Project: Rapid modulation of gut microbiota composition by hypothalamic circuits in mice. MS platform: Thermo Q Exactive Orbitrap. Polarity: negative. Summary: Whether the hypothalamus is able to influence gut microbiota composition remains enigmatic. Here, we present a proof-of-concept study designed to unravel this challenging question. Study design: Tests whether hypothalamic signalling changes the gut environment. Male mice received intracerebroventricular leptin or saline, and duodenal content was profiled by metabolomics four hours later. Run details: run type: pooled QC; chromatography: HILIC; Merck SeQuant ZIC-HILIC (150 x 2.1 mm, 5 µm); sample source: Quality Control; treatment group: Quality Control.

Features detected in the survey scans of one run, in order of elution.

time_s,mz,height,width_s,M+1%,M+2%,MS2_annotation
84,103.0412,1.7e6,13,-,-,
84,158.0833,1.5e6,13,-,-,
84,144.9246,9.9e5,16,-,-,
84,125.9302,7.1e5,16,-,-,
84,133.0155,6.9e5,16,-,-,
87,190.0551,6.0e6,13,-,-,
87,451.2697,1.3e6,13,-,-,C25H39O7-
87,132.8691,9.8e5,29,-,-,
90,112.9869,1.0e8,13,2,-,
90,135.9722,5.6e7,10,-,-,
90,273.0201,1.4e7,20,-,-,
90,453.2857,9.3e6,10,28,-,cholic acid; C24H40O5 [M+HCOO]-
90,68.9958,6.0e6,13,-,-,
90,217.0656,3.8e6,13,-,-,
90,135.0311,3.8e6,13,-,-,
90,137.9680,2.3e6,10,-,-,
90,91.0289,2.0e6,13,-,-,
90,407.2803,1.9e6,10,-,-,
90,124.9563,1.7e6,13,-,-,
90,296.9815,1.6e6,13,-,-,
90,89.0232,1.3e6,16,-,-,
90,230.9981,7.9e5,23,-,-,
90,158.9920,7.2e5,16,-,-,
90,277.1225,7.0e5,16,-,-,
93,385.2231,1.0e7,16,-,-,C20H33O7-
93,129.0206,4.7e6,13,-,-,
93,131.0362,2.7e6,10,-,-,
93,147.0675,8.4e5,10,-,-,
93,188.9504,7.9e5,23,-,-,
97,253.0176,8.2e5,10,-,-,
97,91.0293,7.7e5,13,-,-,
97,162.0241,7.1e5,13,-,-,
97,363.0180,6.3e5,16,-,-,
97,115.0413,5.8e5,16,-,-,
100,321.0440,1.8e7,13,16,4,
100,337.0388,6.8e6,13,16,3,
103,218.1039,1.6e7,13,9,-,
103,281.0989,4.1e6,13,-,-,
103,254.0801,3.6e6,13,-,-,
103,333.0075,1.3e6,13,-,-,C15H9O7S-
103,137.0368,1.1e6,13,-,-,
103,163.0260,6.6e5,13,-,-,
103,464.3016,6.3e5,10,-,-,
107,115.0050,3.9e6,10,-,-,
110,259.1296,1.5e6,10,-,-,
110,80.9753,7.0e5,75,-,-,
110,295.1066,6.6e5,13,-,-,
110,192.0344,5.8e5,13,-,-,
113,111.0213,4.1e6,10,-,-,
113,201.0888,2.9e6,13,-,-,
113,178.8814,1.5e6,13,-,-,
113,162.8402,1.1e6,26,-,-,
113,160.8430,9.7e5,26,-,-,
113,68.9954,7.6e5,13,-,-,
113,478.2628,5.9e5,10,-,-,
113,180.8799,5.9e5,13,-,-,
116,117.0207,1.9e8,10,5,1,
116,301.0151,3.4e6,10,-,-,
116,86.0001,1.3e6,53,-,-,
116,222.0121,7.8e5,10,-,-,
116,253.0175,7.0e5,10,-,-,C11H9O5S-
116,223.0096,6.6e5,13,-,-,
116,482.2944,6.0e5,13,30,-,
120,91.0044,7.8e7,26,-,-,
123,241.0124,6.8e7,10,8,32,
123,173.0101,3.3e7,10,7,-,
123,219.0151,2.2e7,10,7,106,
123,142.9997,1.8e7,10,6,1,
123,205.0359,1.5e7,10,7,-,
123,268.0308,1.5e7,16,7,2,
123,295.0671,1.4e7,10,10,2,
123,251.0409,1.2e7,10,8,-,
123,263.0406,7.6e6,13,10,-,
123,208.9864,4.1e6,10,6,30,
123,347.0257,3.6e6,10,-,-,
123,112.9892,3.1e6,10,-,-,
123,129.0207,3.1e6,10,7,-,
123,99.0097,2.9e6,23,-,-,
123,145.0154,2.7e6,10,-,-,
123,323.0620,1.8e6,13,-,-,C11H15O11-
123,264.0180,1.6e6,13,-,-,
123,111.0101,1.3e6,10,4,-,
123,85.0300,5.8e5,10,-,-,
126,319.0282,3.4e6,13,11,3,
126,236.0050,2.0e6,13,7,-,
126,126.9542,1.8e6,13,-,-,
126,332.9786,1.6e6,13,9,62,
126,116.0366,1.3e6,13,-,-,
126,124.9927,5.8e5,10,-,-,
130,89.0251,2.2e7,49,-,-,
130,75.0090,7.1e5,36,-,-,
133,161.0467,2.4e6,13,-,-,C6H9O5-
133,132.9931,7.5e5,20,-,-,
133,778.5712,6.6e5,10,-,-,
136,61.9884,2.9e6,13,-,-,
143,115.0050,4.3e7,13,4,1,
143,231.0150,1.3e7,10,8,1,
143,160.0626,4.8e6,13,6,-,
143,179.0393,3.1e6,13,5,-,
143,71.0139,3.0e6,13,3,-,
143,161.0103,1.6e6,13,5,-,
143,232.0652,1.2e6,13,11,-,
143,128.9343,1.1e6,36,-,-,
143,132.8691,8.6e5,56,-,-,
143,87.0093,6.1e5,10,-,-,
143,178.0003,6.0e5,13,-,-,
143,150.9815,6.0e5,13,-,-,
146,91.0044,7.9e7,36,-,-,
146,196.9769,1.9e7,13,4,4,
146,387.2025,1.4e6,13,22,-,
146,429.2128,1.1e6,13,19,-,
153,343.1624,9.5e5,13,14,-,
153,406.1580,8.7e5,13,-,-,
156,61.9883,8.9e6,33,-,-,
156,87.0094,7.5e6,16,3,-,
156,126.9372,3.9e6,26,-,-,
156,117.0207,3.2e6,20,-,-,
156,128.9343,2.7e6,13,-,-,
156,80.9752,1.7e6,13,-,-,
156,510.2524,1.5e6,16,28,-,
156,226.9969,1.3e6,42,9,-,
156,415.1973,1.2e6,16,20,-,
156,319.0969,1.2e6,10,-,-,
156,132.9930,7.6e5,13,-,-,
156,142.9997,7.3e5,13,-,-,
156,515.2678,7.3e5,13,27,-,
156,197.0229,6.8e5,13,-,-,
156,393.0650,6.4e5,13,23,-,
156,133.0155,6.2e5,29,-,-,
156,392.1386,6.1e5,16,17,-,
159,496.2734,1.2e7,16,27,2,
159,273.0073,8.0e6,13,11,5,
159,82.9546,1.9e6,10,-,-,
159,187.0732,1.6e6,20,-,-,
159,290.1067,1.4e6,13,-,-,C12H20NO5S-
159,242.9969,1.4e6,13,-,-,
159,494.2576,8.0e5,16,36,-,
159,83.0255,7.5e5,39,-,-,
159,168.0676,6.8e5,16,-,-,
159,364.1800,6.6e5,13,-,-,
159,223.0496,5.7e5,10,-,-,
162,68.9958,1.1e6,33,-,-,
166,128.0366,1.4e7,16,5,-,
166,134.0504,2.2e6,13,-,-,
166,464.3016,2.1e6,13,30,-,glycocholic acid; C26H43NO6 [M-H]-
169,182.0466,1.2e6,19,9,-,
172,160.0448,1.6e7,16,-,-,
172,164.0519,2.2e6,10,-,-,
172,134.0504,1.3e6,13,-,-,
172,86.0001,1.2e6,29,-,-,
172,344.0398,7.0e5,16,8,-,
175,165.0236,2.8e6,16,6,5,
175,481.2076,2.1e6,16,25,5,
175,162.0406,6.7e5,13,-,-,
175,119.0362,6.6e5,10,-,-,
175,245.0125,6.2e5,16,-,-,
179,110.9770,1.2e7,13,1,5,
179,159.0309,5.8e5,13,-,-,
182,126.9063,2.1e7,13,-,-,
182,206.0464,1.1e7,13,11,-,
182,242.0228,2.5e6,13,10,29,
182,269.0412,1.5e6,13,9,-,
182,333.9583,1.3e6,13,-,-,
182,231.0989,6.5e5,13,10,-,
185,512.2689,3.8e7,26,28,3,C26H42NO7S-
185,196.9768,1.7e6,16,-,-,
188,132.9930,9.3e5,195,2,-,
192,91.0043,7.9e7,39,0,-,
195,61.9882,1.1e7,20,-,-,
195,160.8430,1.5e6,23,-,-,
195,162.8402,1.4e6,23,-,-,
195,68.9958,1.1e6,49,-,-,
198,61.9883,2.2e7,26,-,-,
198,496.2735,1.4e7,13,26,-,
198,89.0250,7.5e6,13,-,-,
198,245.9843,5.0e6,10,-,-,
198,80.9752,4.3e6,13,-,-,
198,126.9372,4.1e6,16,2,64,
198,103.0047,3.8e6,16,3,-,
198,226.9969,1.9e6,16,6,-,
198,510.2527,1.8e6,13,29,-,
198,117.0206,1.8e6,23,-,-,
198,498.2533,1.6e6,13,29,-,
198,82.9723,1.6e6,13,-,-,
198,86.0001,1.5e6,55,-,-,
198,218.9657,1.3e6,10,-,-,
198,273.0200,1.2e6,23,-,-,
198,221.0130,8.3e5,13,-,-,
198,87.0093,8.1e5,13,-,-,
198,133.0154,7.1e5,16,-,-,
201,61.9883,2.1e7,19,-,-,
201,189.0413,5.6e6,13,8,-,
201,381.1014,2.8e6,13,20,-,
201,194.0465,1.8e6,13,-,-,C9H9NO4 [M-H]-
201,365.0703,1.6e6,13,19,-,
201,199.0731,1.6e6,13,-,-,
201,308.1536,9.2e5,13,-,-,C13H26NO5S-
201,296.9814,9.2e5,16,-,-,
201,375.1662,8.2e5,16,22,-,
201,134.8959,6.5e5,16,-,-,
